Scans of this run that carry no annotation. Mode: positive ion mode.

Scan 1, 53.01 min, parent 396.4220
323.373 / 9
340.418 / 35
368.446 / 100
378.430 / 40
379.459 / 10

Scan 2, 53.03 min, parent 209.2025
139.076 / 11
149.042 / 94
153.149 / 5
167.075 / 56
182.189 / 12
191.065 / 100

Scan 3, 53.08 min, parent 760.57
184.047 / 100
185.068 / 24
186.053 / 11

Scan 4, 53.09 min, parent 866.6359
184.095 / 12
680.851 / 4
681.643 / 100
735.795 / 4
808.626 / 42

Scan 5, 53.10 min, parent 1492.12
732.712 / 58
733.681 / 90
734.668 / 53
747.683 / 14
758.737 / 61
759.713 / 100
760.685 / 54
772.720 / 8
773.723 / 13
1433.284 / 9

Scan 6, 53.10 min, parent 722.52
184.075 / 71
185.067 / 19
359.268 / 29
361.341 / 17
362.271 / 52
364.260 / 100
581.588 / 5
598.527 / 7
662.524 / 7
704.568 / 23

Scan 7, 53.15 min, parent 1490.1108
732.658 / 97
733.632 / 81
746.688 / 14
747.678 / 11
758.658 / 100
759.636 / 95
772.693 / 13
773.766 / 15
916.703 / 6
1432.224 / 9

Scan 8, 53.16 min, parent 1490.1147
732.612 / 89
746.646 / 13
758.613 / 100
772.617 / 14
915.664 / 5
941.675 / 5
1431.043 / 6

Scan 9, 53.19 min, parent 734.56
184.077 / 100
185.060 / 27
186.069 / 13
350.321 / 5

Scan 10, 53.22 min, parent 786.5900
125.000 / 4
184.073 / 100
185.077 / 23
186.077 / 10

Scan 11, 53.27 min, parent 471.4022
89.048 / 4
113.125 / 4
135.054 / 41
201.162 / 4
247.074 / 30
359.215 / 100

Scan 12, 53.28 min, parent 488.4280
149.073 / 6
234.261 / 5
250.241 / 14
320.147 / 7
362.414 / 6
431.839 / 9
432.513 / 15
458.451 / 5
470.393 / 97
471.391 / 100

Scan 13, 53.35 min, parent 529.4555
217.192 / 10
220.083 / 8
221.225 / 7
356.418 / 8
398.684 / 8
473.447 / 38
483.317 / 8
493.566 / 7
510.597 / 16
511.550 / 100

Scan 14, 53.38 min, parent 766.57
184.038 / 71
581.620 / 3
623.549 / 6
624.763 / 15
625.585 / 100

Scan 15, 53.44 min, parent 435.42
267.269 / 13
281.309 / 13
295.287 / 16
309.303 / 17
323.356 / 17
337.362 / 18
351.374 / 25
365.334 / 14
399.478 / 11
417.470 / 100

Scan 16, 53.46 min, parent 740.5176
91.054 / 16
95.085 / 25
105.069 / 13
109.101 / 14
119.085 / 18
133.101 / 13
184.073 / 100
203.179 / 12
313.273 / 67
599.502 / 24

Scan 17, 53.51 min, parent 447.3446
99.125 / 21
141.139 / 85
149.025 / 5
289.139 / 100
307.230 / 33

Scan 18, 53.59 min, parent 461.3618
99.092 / 49
113.078 / 9
141.128 / 96
149.006 / 13
155.103 / 68
289.097 / 100
303.090 / 97
307.193 / 46
321.221 / 39
443.470 / 30

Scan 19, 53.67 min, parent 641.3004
267.246 / 65
339.989 / 26
623.061 / 5
624.267 / 100

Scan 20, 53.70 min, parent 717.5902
184.078 / 100
185.027 / 13
575.698 / 4
576.611 / 7
577.579 / 46
700.684 / 10

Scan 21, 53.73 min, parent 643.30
267.286 / 43
268.276 / 13
340.038 / 6
341.159 / 7
342.084 / 15
624.260 / 4
625.446 / 18
626.270 / 100

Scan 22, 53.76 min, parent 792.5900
184.087 / 65
605.648 / 3
606.685 / 4
607.657 / 21
649.654 / 8
650.744 / 24
651.603 / 100

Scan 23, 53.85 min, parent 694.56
184.073 / 100
185.077 / 26
186.077 / 12
340.320 / 3
694.558 / 6

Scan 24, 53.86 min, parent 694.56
184.059 / 100
185.046 / 29
186.047 / 12
340.405 / 5

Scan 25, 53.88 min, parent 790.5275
95.085 / 5
121.101 / 3
125.000 / 4
184.073 / 100
265.252 / 6
339.289 / 4
605.549 / 18
606.553 / 4
649.518 / 38
650.522 / 8

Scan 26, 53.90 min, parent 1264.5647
557.842 / 51
574.745 / 61
640.506 / 33
722.916 / 20
809.780 / 24
898.894 / 30
955.999 / 19
973.765 / 26
1061.882 / 100
1225.864 / 28

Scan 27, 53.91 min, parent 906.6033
504.433 / 26
505.419 / 19
624.336 / 25
721.774 / 41
846.586 / 100
847.696 / 85
848.636 / 20
872.713 / 27
888.817 / 70
889.726 / 20

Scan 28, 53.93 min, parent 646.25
295.341 / 10
585.721 / 9
588.843 / 9
589.584 / 15
590.533 / 10
601.542 / 15
627.781 / 41
628.726 / 100
629.525 / 35
637.558 / 10

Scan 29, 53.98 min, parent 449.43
253.243 / 19
267.224 / 22
281.240 / 28
295.258 / 24
309.312 / 33
323.298 / 27
337.296 / 20
351.340 / 19
365.346 / 28
431.464 / 100

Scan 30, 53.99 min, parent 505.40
123.160 / 12
165.079 / 10
221.201 / 6
447.487 / 13
449.357 / 35
463.653 / 5
469.418 / 5
486.524 / 6
487.522 / 100
488.541 / 11

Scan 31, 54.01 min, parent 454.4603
297.318 / 3
380.354 / 6
398.348 / 5
401.389 / 14
419.410 / 100
424.472 / 8
436.396 / 19
437.395 / 42

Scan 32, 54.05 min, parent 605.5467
247.278 / 5
265.265 / 26
267.302 / 8
321.312 / 5
493.303 / 5
531.603 / 5
549.369 / 100
587.616 / 7

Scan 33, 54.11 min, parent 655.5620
201.190 / 20
203.219 / 33
267.277 / 25
297.280 / 27
315.384 / 22
341.320 / 87
367.431 / 54
371.325 / 100
599.434 / 40
637.638 / 65

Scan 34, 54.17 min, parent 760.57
184.040 / 100
185.038 / 23
186.048 / 10
376.347 / 4

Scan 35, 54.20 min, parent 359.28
89.111 / 28
91.128 / 24
135.107 / 98
171.174 / 24
177.186 / 25
247.193 / 66
251.187 / 36
267.291 / 65
303.187 / 31
341.206 / 100

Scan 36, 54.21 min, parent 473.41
135.008 / 39
135.997 / 15
136.983 / 14
247.176 / 14
248.114 / 19
249.106 / 17
359.300 / 16
360.318 / 61
361.272 / 100
417.285 / 26

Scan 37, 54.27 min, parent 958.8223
227.145 / 27
255.289 / 26
551.208 / 22
757.701 / 25
898.778 / 25
900.117 / 32
923.910 / 31
928.765 / 20
940.817 / 100
941.856 / 49

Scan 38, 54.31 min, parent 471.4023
89.093 / 4
113.104 / 5
134.981 / 41
201.209 / 4
247.078 / 32
359.215 / 100

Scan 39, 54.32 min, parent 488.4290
236.257 / 4
250.311 / 4
361.366 / 3
362.377 / 9
432.434 / 8
470.532 / 17
471.434 / 100
472.335 / 4

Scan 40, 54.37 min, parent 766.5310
125.000 / 3
184.073 / 100
339.289 / 14
625.518 / 22

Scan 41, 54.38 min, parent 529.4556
189.188 / 7
217.151 / 21
459.514 / 3
466.547 / 9
473.418 / 12
483.561 / 8
493.522 / 6
494.557 / 4
511.543 / 100
512.613 / 6

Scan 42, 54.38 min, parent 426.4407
109.101 / 40
179.000 / 56
194.995 / 84
210.991 / 66
247.063 / 66
263.058 / 99
265.074 / 100
279.090 / 45
300.325 / 59
396.419 / 71

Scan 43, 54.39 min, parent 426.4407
179.050 / 65
195.004 / 26
247.185 / 38
259.308 / 66
261.185 / 74
279.060 / 18
329.308 / 62
347.327 / 21
391.284 / 19
409.446 / 100

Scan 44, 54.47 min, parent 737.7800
184.073 / 100
185.077 / 21
186.077 / 10
361.273 / 8
362.276 / 9
368.388 / 14
369.391 / 27
370.395 / 15
387.288 / 5
388.292 / 5

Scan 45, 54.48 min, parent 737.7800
184.056 / 6
350.313 / 4
361.307 / 3
362.295 / 3
369.446 / 100
370.424 / 51
376.296 / 11
377.290 / 9
719.701 / 7

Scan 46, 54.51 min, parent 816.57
184.061 / 16
630.879 / 7
631.597 / 100
675.542 / 51

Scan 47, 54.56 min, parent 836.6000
184.043 / 60
185.053 / 15
186.057 / 5
651.572 / 100

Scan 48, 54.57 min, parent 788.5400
146.981 / 12
164.008 / 12
184.073 / 100
185.077 / 27
186.077 / 24
605.489 / 16
625.518 / 8
647.499 / 33
729.481 / 41
745.477 / 10

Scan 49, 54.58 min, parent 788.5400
184.058 / 13
185.083 / 4
186.080 / 3
603.622 / 100
647.599 / 15
729.590 / 49
745.581 / 17

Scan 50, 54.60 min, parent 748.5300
184.078 / 14
185.100 / 3
364.306 / 100
385.326 / 40
390.324 / 5
607.635 / 3
730.635 / 17

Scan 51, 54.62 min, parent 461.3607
85.086 / 46
99.093 / 50
141.111 / 90
149.039 / 14
155.135 / 74
289.071 / 100
303.152 / 90
307.179 / 58
321.161 / 41
443.425 / 33

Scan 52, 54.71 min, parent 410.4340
382.427 / 43
391.457 / 28
392.436 / 100
393.410 / 32

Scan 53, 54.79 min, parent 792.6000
184.065 / 24
606.647 / 5
607.559 / 21
651.541 / 100

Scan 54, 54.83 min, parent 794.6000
184.054 / 100
185.074 / 18
186.095 / 4
611.595 / 10
652.724 / 6
653.661 / 44
735.596 / 57

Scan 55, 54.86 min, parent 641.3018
249.265 / 4
267.247 / 39
309.307 / 60
333.372 / 8
340.040 / 16
529.396 / 7
584.382 / 17
585.397 / 82
622.649 / 22
624.021 / 100

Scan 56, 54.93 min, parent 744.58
184.099 / 100
601.632 / 8
602.682 / 14
603.638 / 97

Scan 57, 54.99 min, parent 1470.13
734.726 / 62
735.694 / 100
736.673 / 56
748.703 / 7
749.677 / 13
750.674 / 9
918.781 / 6
919.806 / 5
1411.283 / 5

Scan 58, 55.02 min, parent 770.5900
184.064 / 100
185.054 / 25
186.054 / 11
629.521 / 7
647.581 / 4
727.540 / 38

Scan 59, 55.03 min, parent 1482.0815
716.743 / 29
734.656 / 68
735.665 / 99
736.691 / 62
746.620 / 66
747.643 / 100
748.742 / 69
749.786 / 19
761.744 / 13
766.661 / 39

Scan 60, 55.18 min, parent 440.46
383.125 / 4
384.217 / 22
422.473 / 100
423.487 / 6

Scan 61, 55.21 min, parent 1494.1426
734.659 / 88
735.662 / 5
748.664 / 12
760.658 / 100
761.642 / 5
774.674 / 14
917.702 / 5
943.753 / 6
1435.168 / 5

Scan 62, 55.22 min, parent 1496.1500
98.984 / 5
124.999 / 14
184.073 / 100
185.076 / 14
186.077 / 4

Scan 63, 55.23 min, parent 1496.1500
734.675 / 58
735.640 / 89
736.608 / 49
749.635 / 13
760.668 / 57
761.643 / 100
762.616 / 56
774.658 / 8
775.658 / 14
1437.083 / 10

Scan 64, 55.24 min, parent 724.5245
361.422 / 31
364.252 / 100
583.540 / 4
706.583 / 15

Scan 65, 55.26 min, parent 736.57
184.073 / 100
185.077 / 23
186.077 / 11

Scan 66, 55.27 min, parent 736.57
184.089 / 100
185.082 / 30
186.085 / 12

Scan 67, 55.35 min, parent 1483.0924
716.523 / 19
718.696 / 100
750.787 / 10
766.764 / 74
768.815 / 38
780.820 / 12
840.783 / 7
1117.906 / 10
1126.038 / 7
1424.983 / 10

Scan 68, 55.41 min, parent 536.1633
147.065 / 14
149.045 / 51
221.084 / 14
281.051 / 100
299.061 / 77
326.965 / 12
341.017 / 16
344.976 / 18
359.028 / 12
415.036 / 53

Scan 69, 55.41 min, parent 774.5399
91.054 / 8
93.069 / 7
119.085 / 6
131.085 / 7
184.073 / 100
185.077 / 20
198.089 / 11
292.299 / 13
385.273 / 95
390.276 / 23

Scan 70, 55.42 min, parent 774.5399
184.139 / 4
385.319 / 34
390.323 / 100
391.009 / 3
633.598 / 5
756.662 / 15

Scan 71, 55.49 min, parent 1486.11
718.700 / 88
732.754 / 12
767.773 / 3
768.721 / 100
782.854 / 14
794.924 / 4
901.530 / 5
951.925 / 10
1427.328 / 3

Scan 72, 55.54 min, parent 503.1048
147.065 / 27
149.045 / 100
221.084 / 23
281.051 / 88
299.061 / 67
326.965 / 27
341.017 / 21
344.976 / 41
359.028 / 17
415.036 / 49

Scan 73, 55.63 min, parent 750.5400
361.342 / 19
362.307 / 4
364.279 / 100
365.269 / 9
366.281 / 3
386.344 / 3
387.332 / 48
390.280 / 85
609.578 / 27
732.637 / 27

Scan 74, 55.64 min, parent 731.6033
184.057 / 100
589.684 / 3
590.613 / 39
713.692 / 15

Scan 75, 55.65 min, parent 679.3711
305.298 / 20
322.004 / 38
323.299 / 94
623.419 / 30
660.893 / 6
662.241 / 100

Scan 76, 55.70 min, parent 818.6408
184.098 / 70
552.420 / 6
632.676 / 4
633.684 / 39
677.656 / 100
759.639 / 11
760.699 / 10

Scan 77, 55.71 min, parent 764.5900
124.999 / 9
127.004 / 3
184.073 / 100
185.077 / 42
186.077 / 45
187.081 / 11

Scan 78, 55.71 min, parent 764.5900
184.079 / 100
185.052 / 49
186.082 / 48
187.090 / 15

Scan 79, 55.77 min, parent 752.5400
364.267 / 55
365.250 / 62
366.259 / 30
388.302 / 36
389.341 / 26
390.304 / 66
391.308 / 100
392.301 / 61
611.546 / 35
734.565 / 63

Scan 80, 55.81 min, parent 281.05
149.119 / 5
150.099 / 9
151.154 / 9
205.110 / 22
206.191 / 31
207.125 / 100
245.241 / 13
263.306 / 32
264.273 / 6
265.959 / 5

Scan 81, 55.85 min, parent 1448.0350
361.269 / 9
364.258 / 27
583.535 / 11
706.642 / 5
723.969 / 12
724.597 / 100
946.779 / 23

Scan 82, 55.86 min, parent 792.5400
184.088 / 10
606.647 / 5
607.642 / 15
651.613 / 100

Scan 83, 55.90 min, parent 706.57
184.060 / 100
266.297 / 39

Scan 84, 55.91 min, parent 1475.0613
707.568 / 40
721.635 / 56
724.652 / 78
725.799 / 68
750.686 / 100
751.639 / 93
769.714 / 89
782.696 / 70
783.684 / 30
972.868 / 51

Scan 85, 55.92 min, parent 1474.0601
364.375 / 11
387.335 / 17
583.443 / 15
688.824 / 15
706.841 / 27
724.606 / 100
744.768 / 13
750.562 / 74
768.643 / 44
1415.194 / 20

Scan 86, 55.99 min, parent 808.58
146.981 / 22
184.073 / 100
198.089 / 3
603.533 / 13
625.515 / 38
749.507 / 23
808.581 / 16

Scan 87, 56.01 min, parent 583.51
203.170 / 9
269.327 / 18
279.272 / 100
285.186 / 15
369.391 / 12
471.444 / 8
491.536 / 23
509.543 / 8
527.409 / 98
565.602 / 41

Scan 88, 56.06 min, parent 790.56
184.073 / 100
185.077 / 40
186.077 / 38
187.081 / 9
605.547 / 7

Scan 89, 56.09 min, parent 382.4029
327.118 / 100
364.390 / 4

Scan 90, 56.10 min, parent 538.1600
149.045 / 84
151.041 / 25
281.051 / 86
282.051 / 42
283.048 / 100
299.061 / 67
300.062 / 31
301.058 / 78
346.973 / 24
417.034 / 97

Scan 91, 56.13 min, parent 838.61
184.076 / 69
185.076 / 15
186.189 / 7
653.625 / 100

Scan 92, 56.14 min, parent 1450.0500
361.258 / 11
364.260 / 30
365.268 / 17
584.610 / 11
585.663 / 10
724.611 / 70
725.634 / 100
726.615 / 62
947.885 / 20
948.885 / 20

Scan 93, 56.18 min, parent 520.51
256.307 / 4
264.304 / 100
264.942 / 3
282.293 / 9
490.531 / 16
502.526 / 90

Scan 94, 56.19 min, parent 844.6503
184.014 / 9
658.864 / 4
659.720 / 100
703.712 / 11
785.669 / 3
786.772 / 13

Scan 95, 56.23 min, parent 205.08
135.117 / 65
149.059 / 100
149.131 / 91
177.090 / 66
192.981 / 70
194.995 / 100
203.000 / 83

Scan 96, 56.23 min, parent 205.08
121.131 / 5
149.064 / 100
187.118 / 3
195.093 / 18

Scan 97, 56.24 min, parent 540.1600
149.044 / 47
151.041 / 36
282.050 / 29
283.048 / 100
284.048 / 31
285.045 / 42
301.058 / 72
303.056 / 30
417.034 / 33
419.031 / 92

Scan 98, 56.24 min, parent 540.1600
283.014 / 9
284.064 / 3
285.030 / 4
507.104 / 34
521.839 / 5
523.083 / 100
523.793 / 3

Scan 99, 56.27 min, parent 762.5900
184.034 / 100
185.059 / 29
186.050 / 10
378.325 / 3

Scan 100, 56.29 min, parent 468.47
188.141 / 25
338.379 / 33
401.316 / 21
408.417 / 61
450.465 / 68
468.465 / 100

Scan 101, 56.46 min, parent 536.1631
147.065 / 13
149.045 / 50
221.084 / 14
223.063 / 12
281.050 / 100
299.061 / 74
326.965 / 11
341.017 / 16
344.976 / 17
415.036 / 51

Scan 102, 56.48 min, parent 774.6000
184.062 / 100
385.296 / 11
390.277 / 32
633.612 / 3
650.576 / 4
730.578 / 10
731.587 / 6
756.662 / 4

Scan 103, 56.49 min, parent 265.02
247.242 / 1
248.986 / 1
265.019 / 100

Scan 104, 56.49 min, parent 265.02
83.108 / 7
109.141 / 20
111.119 / 7
137.152 / 13
151.125 / 12
191.063 / 22
205.198 / 7
223.162 / 7
247.155 / 100
254.950 / 10

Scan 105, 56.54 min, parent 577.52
135.178 / 3
237.250 / 4
239.214 / 17
247.270 / 7
265.260 / 37
321.286 / 9
503.508 / 6
558.595 / 3
559.574 / 9
577.518 / 100

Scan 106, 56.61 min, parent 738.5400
119.085 / 6
121.101 / 5
129.054 / 6
133.101 / 4
203.179 / 12
269.226 / 6
280.299 / 8
361.273 / 100
378.276 / 31
389.304 / 14

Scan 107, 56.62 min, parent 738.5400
350.299 / 7
361.302 / 27
378.294 / 100
390.314 / 4
720.645 / 17

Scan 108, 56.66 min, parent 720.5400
184.045 / 34
185.037 / 4
577.615 / 10
578.654 / 21
579.563 / 100

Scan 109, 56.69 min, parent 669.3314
295.275 / 92
295.901 / 4
340.002 / 27
650.803 / 8
652.202 / 100

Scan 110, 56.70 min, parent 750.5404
95.085 / 15
119.085 / 21
133.101 / 16
184.073 / 100
185.077 / 21
203.179 / 17
292.299 / 21
361.273 / 82
387.288 / 50
390.276 / 37

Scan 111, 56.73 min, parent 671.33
277.258 / 5
295.272 / 53
296.332 / 19
297.298 / 23
340.085 / 12
341.078 / 5
342.019 / 15
652.221 / 4
653.683 / 32
654.393 / 100

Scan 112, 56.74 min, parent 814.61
124.999 / 3
184.073 / 100
185.076 / 22
186.077 / 10

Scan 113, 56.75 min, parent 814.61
184.077 / 100
185.097 / 27
186.061 / 11
629.652 / 33
673.712 / 5
771.680 / 7

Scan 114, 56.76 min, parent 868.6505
369.360 / 7
683.678 / 100
808.772 / 4
810.693 / 48
850.798 / 5
851.872 / 13

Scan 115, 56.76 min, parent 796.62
184.131 / 96
185.091 / 6
653.651 / 10
654.688 / 26
655.663 / 100
737.569 / 8

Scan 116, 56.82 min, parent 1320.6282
610.517 / 13
611.622 / 52
629.567 / 22
810.733 / 100
811.757 / 25
953.820 / 17
954.915 / 20
955.852 / 20
1116.083 / 19
1117.946 / 35

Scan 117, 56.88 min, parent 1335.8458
628.566 / 48
786.604 / 61
810.676 / 100
811.846 / 34
812.852 / 36
849.610 / 35
952.723 / 49
1114.881 / 81
1132.694 / 41
1317.868 / 81

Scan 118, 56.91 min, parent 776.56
184.065 / 36
185.053 / 9
361.336 / 4
364.361 / 8
387.312 / 43
390.285 / 100
416.290 / 22
591.547 / 4
635.631 / 7
758.623 / 21

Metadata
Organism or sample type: Homo sapiens
Instrument: LTQ Orbitrap Velos
Treatment: mock infection
Method: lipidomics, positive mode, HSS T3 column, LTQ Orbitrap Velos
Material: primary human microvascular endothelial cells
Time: 24 h
Extract: MPLEx chloroform phase (lipids)
Study: Primary human microvascular endothelial cells lipidome response to an icMERS (GNPS)
